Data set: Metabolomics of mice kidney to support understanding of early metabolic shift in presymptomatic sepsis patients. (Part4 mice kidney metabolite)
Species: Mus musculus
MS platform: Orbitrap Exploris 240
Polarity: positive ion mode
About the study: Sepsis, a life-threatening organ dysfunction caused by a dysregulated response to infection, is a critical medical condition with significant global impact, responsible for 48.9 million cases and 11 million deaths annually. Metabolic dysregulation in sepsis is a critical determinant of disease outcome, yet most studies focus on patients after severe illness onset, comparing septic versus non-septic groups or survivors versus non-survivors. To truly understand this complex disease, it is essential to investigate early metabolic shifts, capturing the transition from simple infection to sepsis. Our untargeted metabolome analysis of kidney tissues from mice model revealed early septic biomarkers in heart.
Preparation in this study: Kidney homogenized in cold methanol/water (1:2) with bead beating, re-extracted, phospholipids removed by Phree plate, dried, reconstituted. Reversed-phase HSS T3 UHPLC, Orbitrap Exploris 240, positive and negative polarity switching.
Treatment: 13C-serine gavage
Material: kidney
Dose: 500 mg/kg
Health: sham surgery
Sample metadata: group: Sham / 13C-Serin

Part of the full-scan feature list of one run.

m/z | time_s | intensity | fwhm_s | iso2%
118.086 | 360 | 8.6e5 | 61 | -
256.175 | 360 | 8.2e5 | 3 | -
462.238 | 360 | 7.9e5 | 3 | -
133.086 | 360 | 6.5e5 | 3 | -
166.086 | 360 | 4.1e5 | 4 | -
120.065 | 360 | 2.1e5 | 3 | -
177.112 | 360 | 2.0e5 | 3 | -
274.212 | 361 | 1.1e6 | 3 | -
267.134 | 361 | 9.9e5 | 3 | -
364.755 | 361 | 6.7e5 | 3 | -
359.229 | 361 | 5.9e5 | 3 | -
538.810 | 361 | 5.1e5 | 2 | -
251.106 | 361 | 4.5e5 | 3 | -
229.118 | 361 | 3.7e5 | 3 | -
381.211 | 361 | 3.2e5 | 3 | -
269.111 | 361 | 2.6e5 | 3 | -
446.243 | 361 | 2.3e5 | 3 | -
195.113 | 361 | 1.7e5 | 3 | -
219.134 | 362 | 1.2e6 | 3 | -
317.179 | 362 | 8.6e5 | 3 | -
302.207 | 362 | 6.2e5 | 3 | -
304.187 | 362 | 4.1e5 | 7 | -
526.362 | 362 | 3.6e5 | 7 | -
241.116 | 362 | 2.8e5 | 3 | -
486.254 | 362 | 2.7e5 | 3 | -
326.169 | 362 | 2.6e5 | 5 | -
401.287 | 362 | 2.6e5 | 5 | -
171.113 | 362 | 2.5e5 | 3 | -
201.123 | 362 | 2.4e5 | 4 | -
719.383 | 362 | 1.7e5 | 2 | -
373.245 | 362 | 7.7e5 | 3 | -
581.869 | 362 | 5.6e5 | 3 | -
351.243 | 362 | 3.7e5 | 4 | -
505.259 | 362 | 2.9e5 | 3 | -
648.689 | 362 | 2.8e5 | 3 | -
455.741 | 362 | 2.8e5 | 3 | -
434.249 | 362 | 2.6e5 | 3 | -
221.096 | 362 | 2.6e5 | 3 | -
757.384 | 362 | 2.5e5 | 3 | -
496.275 | 362 | 2.3e5 | 3 | -
575.820 | 362 | 2.2e5 | 3 | -
296.158 | 363 | 6.2e5 | 3 | -
526.827 | 363 | 4.2e5 | 3 | -
313.186 | 363 | 3.2e5 | 5 | -
104.053 | 363 | 2.7e5 | 3 | -
677.012 | 363 | 2.2e5 | 3 | -
532.814 | 363 | 1.8e5 | 2 | -
421.219 | 364 | 8.7e5 | 3 | -
456.767 | 364 | 8.2e5 | 3 | -
451.267 | 364 | 7.2e5 | 3 | -
292.133 | 364 | 6.3e5 | 3 | -
570.349 | 364 | 4.5e5 | 3 | -
437.187 | 364 | 4.0e5 | 3 | -
442.757 | 364 | 3.4e5 | 3 | -
317.147 | 364 | 3.4e5 | 3 | -
819.448 | 364 | 3.3e5 | 2 | -
306.179 | 364 | 3.0e5 | 3 | -
553.299 | 364 | 2.9e5 | 3 | -
398.738 | 364 | 2.4e5 | 3 | -
570.697 | 364 | 2.1e5 | 3 | -
292.201 | 364 | 1.9e5 | 3 | -
454.930 | 364 | 1.8e5 | 3 | -
415.254 | 364 | 1.8e5 | 3 | -
770.903 | 364 | 1.6e5 | 3 | -
260.161 | 364 | 1.2e6 | 3 | -
822.736 | 364 | 6.8e5 | 3 | -
617.555 | 364 | 5.8e5 | 3 | -
453.258 | 364 | 4.8e5 | 3 | -
242.150 | 364 | 4.6e5 | 3 | -
275.100 | 364 | 4.6e5 | 3 | -
116.071 | 364 | 4.2e5 | 19 | -
687.712 | 364 | 4.1e5 | 2 | -
643.341 | 364 | 3.8e5 | 3 | -
536.828 | 364 | 3.0e5 | 3 | -
619.300 | 364 | 2.9e5 | 3 | -
527.816 | 364 | 2.7e5 | 3 | -
282.142 | 364 | 2.4e5 | 3 | -
516.286 | 364 | 2.1e5 | 3 | -
244.154 | 365 | 1.2e6 | 3 | -
404.921 | 365 | 7.1e5 | 3 | -
803.729 | 365 | 6.8e5 | 3 | -
469.278 | 365 | 5.3e5 | 3 | -
605.693 | 365 | 4.2e5 | 3 | -
603.299 | 365 | 3.4e5 | 3 | -
515.282 | 365 | 3.1e5 | 2 | -
117.091 | 365 | 2.8e5 | 7 | -
361.209 | 365 | 2.7e5 | 4 | -
537.265 | 365 | 2.5e5 | 3 | -
572.313 | 365 | 2.1e5 | 5 | -
603.048 | 365 | 2.0e5 | 3 | -
350.217 | 366 | 1.5e6 | 3 | -
511.250 | 366 | 7.0e5 | 3 | -
656.391 | 366 | 6.7e5 | 3 | -
571.286 | 366 | 5.2e5 | 3 | -
386.719 | 366 | 4.7e5 | 3 | -
447.738 | 366 | 4.0e5 | 3 | -
263.103 | 366 | 3.7e5 | 3 | -
625.844 | 366 | 3.4e5 | 3 | -
575.290 | 366 | 2.8e5 | 3 | -
417.565 | 366 | 2.7e5 | 2 | -
336.159 | 366 | 2.6e5 | 4 | -
407.266 | 366 | 2.4e5 | 4 | -
599.391 | 366 | 1.3e6 | 4 | -
586.339 | 366 | 5.7e5 | 3 | -
609.848 | 366 | 5.0e5 | 3 | -
388.255 | 366 | 3.3e5 | 3 | -
488.801 | 366 | 3.0e5 | 3 | -
349.698 | 366 | 2.9e5 | 4 | -
614.341 | 366 | 2.5e5 | 3 | -
223.117 | 366 | 2.3e5 | 5 | -
332.218 | 367 | 1.1e6 | 3 | -
359.265 | 367 | 6.4e5 | 3 | -
277.118 | 367 | 3.6e5 | 3 | -
316.127 | 367 | 3.2e5 | 3 | -
213.160 | 367 | 3.0e5 | 6 | -
135.102 | 367 | 2.8e5 | 7 | -
113.096 | 367 | 2.7e5 | 5 | -
700.691 | 367 | 2.5e5 | 3 | -
676.358 | 368 | 1.3e6 | 3 | -
393.221 | 368 | 1.1e6 | 3 | -
223.108 | 368 | 1.0e6 | 3 | -
601.331 | 368 | 6.1e5 | 3 | -
457.762 | 368 | 3.6e5 | 3 | -
222.149 | 368 | 3.2e5 | 3 | -
261.144 | 368 | 3.1e5 | 3 | -
322.176 | 368 | 3.0e5 | 3 | -
430.303 | 368 | 2.6e5 | 3 | -
158.118 | 368 | 2.2e5 | 5 | -
701.361 | 368 | 2.0e5 | 3 | -
115.075 | 368 | 1.6e5 | 13 | -
225.121 | 368 | 9.3e5 | 4 | -
507.309 | 368 | 6.7e5 | 3 | -
276.134 | 368 | 6.2e5 | 5 | -
600.857 | 368 | 4.7e5 | 3 | -
164.074 | 368 | 4.4e5 | 3 | -
257.093 | 368 | 4.1e5 | 3 | -
401.251 | 368 | 4.1e5 | 3 | -
348.177 | 368 | 3.8e5 | 3 | -
670.020 | 368 | 3.5e5 | 3 | -
285.124 | 368 | 2.8e5 | 3 | -
727.373 | 368 | 2.3e5 | 3 | -
829.993 | 368 | 2.2e5 | 3 | -
458.309 | 368 | 1.9e5 | 3 | -
345.213 | 368 | 1.9e5 | 3 | -
237.107 | 368 | 1.7e5 | 5 | -
143.118 | 368 | 1.6e5 | 4 | -
556.831 | 369 | 1.3e6 | 3 | -
474.293 | 369 | 1.2e6 | 3 | -
414.236 | 369 | 8.3e5 | 3 | -
132.102 | 369 | 5.8e5 | 4 | -
622.331 | 369 | 5.1e5 | 3 | -
314.181 | 369 | 4.7e5 | 3 | -
830.193 | 369 | 4.3e5 | 3 | -
585.292 | 369 | 4.3e5 | 3 | -
199.058 | 369 | 4.0e5 | 6 | -
297.154 | 369 | 4.0e5 | 3 | -
262.119 | 369 | 3.8e5 | 5 | -
520.316 | 369 | 3.8e5 | 4 | -
247.129 | 369 | 3.0e5 | 3 | -
563.796 | 369 | 2.9e5 | 3 | -
830.594 | 369 | 2.6e5 | 3 | -
331.198 | 369 | 2.4e5 | 4 | -
830.393 | 369 | 2.4e5 | 3 | -
487.240 | 369 | 1.9e5 | 4 | -
433.302 | 369 | 1.8e5 | 4 | -
590.862 | 369 | 1.8e5 | 7 | -
158.027 | 369 | 1.7e5 | 338 | -
494.774 | 369 | 1.7e5 | 4 | -
253.152 | 370 | 1.6e6 | 3 | -
417.235 | 370 | 1.3e6 | 3 | -
227.079 | 370 | 1.2e6 | 3 | -
644.336 | 370 | 1.2e6 | 2 | -
146.060 | 370 | 8.7e5 | 3 | -
352.187 | 370 | 7.9e5 | 3 | -
677.390 | 370 | 7.4e5 | 3 | -
461.333 | 370 | 7.0e5 | 3 | -
698.731 | 370 | 6.3e5 | 3 | -
433.243 | 370 | 5.3e5 | 3 | -
283.129 | 370 | 4.9e5 | 3 | -
508.544 | 370 | 4.9e5 | 3 | -
387.296 | 370 | 4.8e5 | 3 | -
483.315 | 370 | 4.4e5 | 3 | -
374.169 | 370 | 4.3e5 | 3 | -
508.275 | 370 | 4.3e5 | 5 | -
251.137 | 370 | 4.1e5 | 3 | -
508.295 | 370 | 3.8e5 | 2 | -
72.081 | 370 | 3.7e5 | 3 | -
482.309 | 370 | 3.2e5 | 3 | -
690.637 | 370 | 3.1e5 | 3 | -
305.022 | 370 | 2.9e5 | 3 | -
405.217 | 370 | 2.7e5 | 3 | -
690.887 | 370 | 2.5e5 | 5 | -
359.228 | 370 | 2.5e5 | 4 | -
891.527 | 370 | 1.8e5 | 3 | -
719.347 | 370 | 1.8e5 | 4 | -
690.387 | 370 | 1.8e5 | 5 | -
368.229 | 370 | 1.2e6 | 3 | -
827.407 | 370 | 6.8e5 | 3 | -
621.058 | 370 | 6.6e5 | 3 | -
130.086 | 370 | 6.1e5 | 3 | -
